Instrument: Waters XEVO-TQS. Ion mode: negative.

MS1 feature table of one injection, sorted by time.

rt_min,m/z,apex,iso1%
4.72,213.350,1.8e6,-
4.72,226.093,1.7e6,-
4.76,133.365,6.1e6,-
4.76,334.566,3.9e6,-
4.76,332.453,3.9e6,-
4.76,328.867,3.0e6,-
4.76,334.886,3.0e6,-
4.76,61.637,2.5e6,-
4.76,322.848,2.5e6,-
4.76,183.188,2.4e6,-
4.76,225.901,2.2e6,-
4.76,234.098,2.0e6,-
4.76,158.277,1.9e6,-
4.76,182.868,1.9e6,-
4.76,247.033,1.9e6,-
4.76,112.616,1.8e6,-
4.76,233.585,1.7e6,-
4.76,326.434,1.6e6,-
4.76,328.931,1.5e6,-
4.76,278.730,1.5e6,-
4.79,332.261,3.1e6,-
4.79,212.710,2.4e6,-
4.79,189.720,1.6e6,-
4.79,232.049,1.5e6,-
4.83,332.709,4.8e6,-
4.83,236.211,3.7e6,-
4.83,334.694,3.1e6,-
4.83,244.728,2.6e6,-
4.83,212.518,2.4e6,-
4.83,255.037,1.8e6,-
4.86,189.528,2.2e6,-
4.89,232.241,1.2e7,-
4.89,232.177,5.2e6,-
4.89,234.162,4.8e6,-
4.89,189.912,2.0e6,-
4.89,238.516,1.7e6,-
4.93,246.905,1.6e6,-
4.96,231.280,5.4e6,-
4.96,330.212,3.4e6,-
4.96,221.931,3.4e6,-
